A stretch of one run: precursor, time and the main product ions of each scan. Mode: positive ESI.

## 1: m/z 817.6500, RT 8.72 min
Intense: [184.074]
Moderate: [174.960 184.039 185.081 200.953 216.928 226.950 270.977 310.927 378.880 561.414 562.425 815.634 815.677]
Faint: [135.006 239.113 404.907 815.554]

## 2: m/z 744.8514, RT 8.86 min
Intense: [200.953 336.922]
Moderate: [226.955 404.915]
Faint: [158.928 174.955 216.924 262.936 270.978 302.980 310.945 336.861 378.920 427.100 471.333 473.000 582.814 654.963]

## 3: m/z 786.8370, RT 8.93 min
Intense: [783.188 784.189 785.188]
Faint: [174.953 184.071 200.953 226.955 310.926 378.916 505.337 785.043]

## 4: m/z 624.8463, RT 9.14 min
Intense: [622.030]
Moderate: [158.964 216.929 226.952 540.003 623.038]
Faint: [200.950 218.921 290.927 340.357 393.956 415.981 475.967 476.003 477.969 477.998 558.016 621.904]

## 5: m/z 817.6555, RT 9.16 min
Intense: [817.654]
Moderate: [184.078 200.957 216.926 226.950 241.140 535.398 815.629]
Faint: [135.000 158.967 211.095 270.975 293.209 310.925 561.410 562.417 813.660 814.669]

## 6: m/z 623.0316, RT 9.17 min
Intense: [216.924 226.950 393.966 477.985 540.004 558.019 623.035]
Moderate: [158.963 200.947 311.304 331.955 340.358 413.967 415.975 455.962 455.995 475.961 541.002]

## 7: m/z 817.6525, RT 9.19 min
Intense: [815.645 817.650]
Moderate: [226.950 241.141 535.399 561.415 814.658]
Faint: [184.072 211.090 216.907 216.931 533.390 534.393 536.393 577.518 599.504 813.646 815.523]

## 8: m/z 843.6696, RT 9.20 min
Intense: [226.950 841.668 843.663]
Moderate: [200.951 241.135 267.120 269.148 336.927 368.897 559.398 561.397 562.429 839.678 840.662 841.125 841.160 841.493 842.160]

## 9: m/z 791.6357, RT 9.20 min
Intense: [789.629 791.637]
Moderate: [158.958 200.952 209.117 211.092 216.922 226.950 239.232 241.139 533.390 535.392 789.532]
Faint: [134.998 218.921 294.934 505.327 551.489]

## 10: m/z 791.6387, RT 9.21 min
Intense: [226.957 789.624 791.637]
Moderate: [200.957 209.113 216.923 241.138 244.983 352.899 505.339 535.409]
Faint: [135.006 158.975 216.899 218.925 352.859 533.361 535.329]

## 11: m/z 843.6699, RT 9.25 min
Intense: [200.952 226.954 841.667 843.664]
Moderate: [158.969 241.143 267.120 293.213 319.220 336.924 436.868 561.411 562.409 591.426 839.668 840.686 841.160 842.162]

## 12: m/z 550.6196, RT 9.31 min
Intense: [550.624]
Moderate: [298.344]
Faint: [200.957 208.892 218.916 277.141]

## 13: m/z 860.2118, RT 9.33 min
Intense: [856.211 857.205 858.202]
Moderate: [200.957 216.926 226.954 857.693 860.210]
Faint: [244.976 297.130 380.829 430.900 791.590 856.086 856.966 857.066 858.605 858.705]

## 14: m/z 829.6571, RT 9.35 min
Intense: [226.951 829.651]
Moderate: [158.965 200.925 200.951 216.926 218.921 253.142 352.900 362.925 573.412 574.416 825.667 827.669]
Faint: [121.106 336.926 430.902 547.394]

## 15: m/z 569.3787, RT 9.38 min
Intense: [158.965 226.951]
Moderate: [227.958 457.253 569.378]
Faint: [124.093 129.985 159.947 200.944 226.882 228.972 283.248 294.936 299.113 311.299 312.248 345.126 458.244]

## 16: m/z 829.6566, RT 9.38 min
Intense: [226.954 829.653]
Moderate: [158.966 200.953 216.924 225.125 253.140 270.983 286.971 336.932 352.900 354.882 420.884 422.883 548.410 573.414 826.638 827.670]

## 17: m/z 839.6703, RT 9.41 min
Intense: [226.950 362.928 839.665]
Moderate: [158.942 158.963 200.952 226.901 294.933 319.205 336.931 430.914 585.433 613.482]
Faint: [227.954 291.184 293.221 326.888 430.863]

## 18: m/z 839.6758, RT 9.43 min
Intense: [226.953 839.675]
Moderate: [158.967 200.955 294.939 319.223 362.910 362.936 430.912]
Faint: [291.190 293.218 320.220 362.867 430.830 498.848 585.392 585.453 611.459]

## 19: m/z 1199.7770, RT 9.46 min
Intense: [1199.779]
Faint: [226.959 582.811 899.590 1197.645 1197.727 1197.789]

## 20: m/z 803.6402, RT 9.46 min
Intense: [803.638]
Moderate: [158.968 225.110 226.921 226.954 253.140 547.364 801.658]
Faint: [200.947 226.116 239.123 294.935 336.931 362.924 519.340 525.404 548.391 552.510]

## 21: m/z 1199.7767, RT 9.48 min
Intense: [1199.779]
Faint: [158.160 159.974 170.154 216.925 226.925 226.953 294.944 488.875 556.876 627.694 658.859 666.844 803.607 899.593 1197.717 1197.771]

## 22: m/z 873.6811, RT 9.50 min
Intense: [226.951 873.690]
Moderate: [135.002 158.969 200.949 267.130 269.129 297.171 362.918 589.407 617.434 803.638 869.682 870.702 871.676]
Faint: [270.941 615.449 803.590]

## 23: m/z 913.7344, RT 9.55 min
Intense: [910.707 911.712 913.730]
Moderate: [200.960 226.951 307.156 333.186 335.217 336.931 420.892 615.500 629.455 655.501 656.491 657.499 841.686 843.664 909.714]

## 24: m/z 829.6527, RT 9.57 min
Intense: [226.955 829.657]
Moderate: [158.965 216.920 218.925 225.108 547.398]
Faint: [200.950 294.947 336.927 362.918 420.885 545.368 569.419 573.403 627.549 827.560 827.685]

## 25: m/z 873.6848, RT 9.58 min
Intense: [226.951 269.132 873.697]
Moderate: [200.955 267.124 270.125 270.987 336.932 352.904 362.909 362.928 378.918 587.389 589.401 870.709 871.658 871.698 871.764]

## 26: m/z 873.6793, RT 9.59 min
Intense: [226.956 873.678]
Moderate: [200.956 267.111 269.138 270.966 297.165 336.928 352.902 362.923 589.434 591.419 869.714 871.668]
Faint: [226.906 396.886 803.637 805.659]

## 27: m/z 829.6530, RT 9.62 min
Intense: [226.951 829.653]
Moderate: [158.967 200.955 216.922 225.111 336.932 352.900 827.661]
Faint: [218.910 354.893 362.924 430.908 545.354 545.392 547.395 627.526 826.661]

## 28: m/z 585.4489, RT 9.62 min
Intense: [585.448]
Moderate: [226.951]
Faint: [135.005 158.958 176.061 200.957 216.925 529.396 531.400]

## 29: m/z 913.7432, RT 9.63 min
Intense: [911.724 913.745]
Moderate: [200.952 226.951 335.215 336.924 352.910 615.485 627.410 629.465 655.496 909.720 910.717 911.479 911.584]
Faint: [404.928 631.454 843.667]

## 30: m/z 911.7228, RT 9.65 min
Intense: [911.728]
Moderate: [158.962 200.954 226.951 333.208 335.222 909.715]
Faint: [307.152 319.217 321.216 336.926 337.240 613.470 615.495 627.440 629.435 655.452 841.688]

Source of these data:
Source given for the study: animalia
Acquired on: maXis
Preparation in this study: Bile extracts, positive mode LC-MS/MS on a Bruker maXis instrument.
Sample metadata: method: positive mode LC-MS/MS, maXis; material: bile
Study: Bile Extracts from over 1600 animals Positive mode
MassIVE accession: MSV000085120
